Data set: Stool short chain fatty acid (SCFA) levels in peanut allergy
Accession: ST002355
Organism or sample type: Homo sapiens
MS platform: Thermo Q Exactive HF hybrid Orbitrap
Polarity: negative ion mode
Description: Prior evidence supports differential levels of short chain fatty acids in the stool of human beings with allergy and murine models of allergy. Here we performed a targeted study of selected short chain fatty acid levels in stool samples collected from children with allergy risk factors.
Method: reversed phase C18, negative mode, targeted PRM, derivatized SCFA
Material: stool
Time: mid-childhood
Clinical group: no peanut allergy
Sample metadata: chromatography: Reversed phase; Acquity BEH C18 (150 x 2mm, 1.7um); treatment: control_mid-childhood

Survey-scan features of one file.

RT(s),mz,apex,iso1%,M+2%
342,174.9143,8.1e3,-,-
342,287.9130,6.1e3,-,-
342,327.8812,3.8e3,-,-
342,207.8779,5.4e3,-,-
342,172.9818,4.3e3,-,-
342,298.9416,3.9e3,-,-
343,317.9514,7.9e3,-,-
343,345.8644,7.7e3,-,-
343,436.8774,6.5e3,-,-
343,384.1190,5.3e3,-,-
343,336.8908,5.1e3,-,-
343,196.8943,5.1e3,-,-
343,303.9321,4.8e3,-,-
343,176.9514,1.2e4,-,-
343,227.0382,1.0e4,-,-
343,222.8987,7.6e3,-,-
343,239.0536,5.9e3,-,-
343,185.0061,5.6e3,-,-
343,300.0675,4.6e3,-,-
343,338.0042,8.5e3,-,-
343,266.9103,6.9e3,-,-
343,464.8787,6.6e3,-,-
343,157.0861,5.2e3,-,-
343,290.8988,4.9e3,-,-
344,227.9665,1.1e4,-,-
344,286.9699,8.2e3,-,-
344,322.9139,8.5e3,-,-
344,175.9680,8.3e3,-,-
344,440.8896,8.0e3,-,-
345,305.9938,2.5e4,-,-
345,371.9830,2.5e4,-,-
345,254.9264,1.7e4,-,-
345,333.9382,1.3e4,-,-
345,246.9652,1.2e4,-,-
345,296.8904,7.5e3,-,-
345,181.0804,1.9e4,-,-
345,394.8912,1.4e4,-,-
345,333.9668,1.2e4,-,-
345,180.9300,9.5e3,-,-
345,176.9223,8.6e3,-,-
345,185.9156,8.1e3,-,-
345,235.9905,1.3e4,-,-
345,340.0030,1.3e4,-,-
345,411.0628,1.0e4,-,-
345,181.0157,8.8e3,-,-
345,254.9170,2.5e4,-,-
345,300.9967,2.3e4,-,-
345,150.0187,1.6e4,-,-
345,196.3430,1.6e4,-,-
345,372.9021,1.1e4,-,-
346,273.0923,1.6e4,-,-
346,307.0016,1.5e4,-,-
346,433.1332,1.7e4,-,-
346,347.9548,1.2e4,-,-
347,297.9619,2.5e4,-,-
347,232.0462,2.3e4,-,-
347,197.8117,1.9e4,-,-
347,329.1547,1.9e4,-,-
347,456.0736,1.7e4,-,-
347,399.9573,1.7e4,-,-
347,315.0120,1.7e4,-,-
347,179.0647,1.5e4,-,-
347,292.9091,1.3e4,-,-
347,372.9962,1.3e4,-,-
347,448.0710,1.2e4,-,-
347,235.8607,1.1e4,-,-
347,450.0715,1.9e4,-,-
347,407.9908,1.7e4,-,-
347,322.9043,1.5e4,-,-
347,300.9766,1.4e4,-,-
347,300.9321,2.2e4,-,-
347,214.8789,1.7e4,-,-
347,294.9701,1.6e4,-,-
347,389.1219,1.6e4,-,-
347,178.0584,1.3e4,-,-
347,174.9965,9.7e3,-,-
347,311.1665,2.1e4,-,-
347,188.9070,1.3e4,-,-
347,360.1317,1.1e4,-,-
348,292.0247,1.5e4,-,-
348,296.9678,1.2e4,-,-
348,474.9550,9.6e3,-,-
348,321.0690,1.7e4,-,-
348,324.1203,1.4e4,-,-
348,156.9149,1.1e4,-,-
348,388.0534,1.0e4,-,-
348,382.0663,9.0e3,-,-
348,291.9559,2.0e4,-,-
348,295.9823,1.6e4,-,-
348,258.0562,1.5e4,-,-
348,254.9264,1.4e4,-,-
348,488.8291,1.0e4,-,-
348,359.8714,9.8e3,-,-
349,243.9468,1.7e4,-,-
349,157.8715,1.7e4,-,-
349,226.9971,1.5e4,-,-
349,466.0694,1.5e4,-,-
349,160.8918,1.3e4,-,-
349,325.8623,8.8e3,-,-
349,293.9537,1.8e4,-,-
